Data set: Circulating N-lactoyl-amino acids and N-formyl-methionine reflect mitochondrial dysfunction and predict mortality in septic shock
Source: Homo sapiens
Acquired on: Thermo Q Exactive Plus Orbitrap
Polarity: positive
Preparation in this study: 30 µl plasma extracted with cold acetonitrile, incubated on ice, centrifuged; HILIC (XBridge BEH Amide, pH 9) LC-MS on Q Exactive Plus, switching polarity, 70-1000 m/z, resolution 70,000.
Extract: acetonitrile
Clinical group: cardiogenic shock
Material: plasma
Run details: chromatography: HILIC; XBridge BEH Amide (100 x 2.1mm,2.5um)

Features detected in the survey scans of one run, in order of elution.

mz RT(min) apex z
670.758 5.49 1.0e5 -
208.014 5.49 7.3e4 -
393.115 5.51 7.7e5 1
372.186 5.51 7.0e5 -
431.071 5.51 4.5e5 -
265.035 5.51 3.3e5 -
432.851 5.51 2.1e5 -
86.909 5.51 1.9e5 -
920.754 5.51 1.6e5 -
230.079 5.51 1.4e5 -
185.939 5.51 1.2e5 -
534.804 5.51 1.1e5 -
196.961 5.51 7.5e4 -
310.847 5.51 7.3e4 -
112.896 5.53 9.0e5 -
132.066 5.53 8.3e5 -
660.862 5.53 8.0e5 -
562.882 5.53 8.0e5 -
690.898 5.53 5.8e5 -
557.874 5.53 5.1e5 -
756.838 5.53 4.7e5 -
592.921 5.53 4.6e5 -
459.897 5.53 4.4e5 -
655.851 5.53 4.3e5 -
207.978 5.53 4.1e5 -
265.942 5.53 3.9e5 -
121.923 5.53 3.0e5 -
368.926 5.53 2.9e5 -
687.888 5.53 2.7e5 -
114.893 5.53 2.6e5 -
294.879 5.53 2.5e5 -
136.888 5.53 2.3e5 -
796.773 5.53 2.0e5 -
221.933 5.53 2.0e5 -
308.849 5.53 1.9e5 -
559.873 5.53 1.8e5 -
265.951 5.53 1.5e5 -
461.894 5.53 1.5e5 -
222.899 5.53 1.5e5 -
564.881 5.53 1.1e5 -
662.818 5.53 1.1e5 -
180.871 5.55 1.0e6 -
404.866 5.55 9.9e5 -
224.943 5.55 9.5e5 -
393.957 5.55 7.1e5 -
464.905 5.55 7.0e5 -
138.919 5.55 6.2e5 -
295.980 5.55 6.1e5 -
494.944 5.55 5.0e5 -
306.889 5.55 4.4e5 -
77.927 5.55 4.2e5 -
324.918 5.55 4.2e5 -
502.842 5.55 3.7e5 -
522.978 5.55 3.4e5 -
366.911 5.55 3.3e5 -
319.910 5.55 3.3e5 -
406.863 5.55 3.2e5 -
589.910 5.55 3.1e5 -
698.796 5.55 3.1e5 -
136.993 5.55 3.0e5 -
562.863 5.55 3.0e5 -
300.988 5.55 3.0e5 -
136.929 5.55 2.7e5 -
398.965 5.55 2.7e5 -
136.932 5.55 2.6e5 -
660.838 5.55 2.4e5 -
420.897 5.55 2.4e5 -
518.874 5.55 2.4e5 -
600.819 5.55 2.2e5 -
362.855 5.55 2.2e5 -
136.952 5.55 2.1e5 -
179.877 5.55 2.1e5 -
226.941 5.55 2.0e5 -
401.855 5.55 2.0e5 -
94.933 5.55 2.0e5 -
464.887 5.55 1.8e5 -
98.926 5.55 1.8e5 -
504.840 5.55 1.7e5 -
79.990 5.55 1.7e5 -
348.956 5.55 1.4e5 -
293.885 5.55 1.4e5 -
504.822 5.55 1.4e5 -
375.830 5.55 1.3e5 -
321.908 5.55 9.8e4 -
460.831 5.55 7.4e4 -
425.001 5.57 8.4e5 -
133.074 5.57 7.9e5 -
501.919 5.57 7.8e5 -
171.030 5.57 7.7e5 -
435.979 5.57 7.5e5 -
334.992 5.57 6.5e5 -
599.896 5.57 6.4e5 -
340.000 5.57 5.7e5 -
349.089 5.57 5.1e5 -
343.921 5.57 5.0e5 -
405.940 5.57 4.9e5 -
247.942 5.57 4.7e5 -
345.900 5.57 4.4e5 -
263.954 5.57 4.3e5 -
387.045 5.57 4.1e5 -
308.984 5.57 4.0e5 -
533.955 5.57 3.8e5 -
328.160 5.57 3.6e5 -
441.958 5.57 3.5e5 -
213.005 5.57 3.4e5 -
208.986 5.57 3.4e5 -
376.017 5.57 3.4e5 -
443.877 5.57 3.1e5 -
155.041 5.57 3.0e5 -
192.014 5.57 2.6e5 -
136.886 5.57 2.6e5 -
189.978 5.57 2.6e5 -
503.916 5.57 2.5e5 -
601.894 5.57 2.3e5 -
307.944 5.57 2.2e5 -
94.933 5.57 2.2e5 -
345.979 5.57 2.1e5 -
541.854 5.57 2.1e5 -
539.934 5.57 2.1e5 -
94.926 5.57 1.9e5 -
211.985 5.57 1.6e5 -
406.845 5.57 1.4e5 -
343.019 5.57 1.4e5 -
339.058 5.58 6.5e5 -
401.867 5.58 1.5e5 -
140.918 5.58 1.0e5 -
241.095 5.60 2.4e5 -
96.934 5.60 6.9e4 -
307.101 5.62 1.1e6 -
208.118 5.62 1.1e6 -
298.045 5.62 5.6e5 -
361.173 5.62 5.6e5 -
405.078 5.62 3.9e5 -
210.122 5.62 2.9e5 -
203.139 5.62 2.5e5 -
278.829 5.62 1.8e5 -
201.066 5.62 1.7e5 -
330.139 5.62 1.2e5 -
476.762 5.62 1.1e5 -
100.112 5.62 1.0e5 -
301.970 5.62 9.9e4 -
91.054 5.62 6.8e4 -
126.055 5.62 5.8e4 -
314.787 5.64 1.0e6 -
232.842 5.64 9.6e5 -
276.831 5.64 5.6e5 -
376.787 5.64 4.8e5 -
316.785 5.64 3.1e5 -
178.951 5.64 2.9e5 -
476.743 5.64 2.3e5 -
414.743 5.64 2.2e5 -
234.840 5.64 2.2e5 -
378.785 5.64 1.7e5 -
370.753 5.64 1.7e5 -
288.074 5.64 1.3e5 -
118.061 5.64 1.3e5 -
638.699 5.64 1.2e5 -
676.654 5.64 1.2e5 -
514.699 5.64 1.1e5 -
81.045 5.64 7.5e4 -
128.107 5.64 6.6e4 -
341.330 5.66 1.1e6 -
323.217 5.66 7.2e5 -
246.237 5.66 6.6e5 -
102.091 5.66 6.5e5 -
237.181 5.66 5.4e5 -
197.975 5.66 2.1e5 -
207.145 5.66 1.6e5 -
116.107 5.66 1.3e5 -
313.143 5.66 1.3e5 -
175.108 5.66 1.2e5 -
578.698 5.66 7.9e4 -
130.086 5.66 7.5e4 -
640.698 5.66 6.2e4 -
172.166 5.68 1.1e6 -
163.110 5.68 8.7e5 -
74.060 5.68 7.7e5 -
229.154 5.68 7.0e5 1
355.011 5.68 5.2e5 -
111.148 5.68 4.7e5 -
103.039 5.68 4.2e5 -
124.087 5.68 3.8e5 -
241.154 5.68 1.9e5 -
216.868 5.68 1.7e5 -
97.040 5.68 9.0e4 -
180.003 5.70 1.1e6 -
162.899 5.70 1.0e6 -
83.060 5.70 6.1e5 -
220.941 5.70 4.0e5 -
144.102 5.70 2.2e5 -
154.059 5.72 1.1e6 -
168.946 5.72 1.0e6 -
176.041 5.72 9.6e5 -
151.048 5.72 9.2e5 -
291.127 5.72 8.4e5 -
192.074 5.72 6.9e5 -
136.048 5.72 6.6e5 -
122.964 5.72 6.4e5 -
348.100 5.72 6.0e5 -
214.056 5.72 5.8e5 -
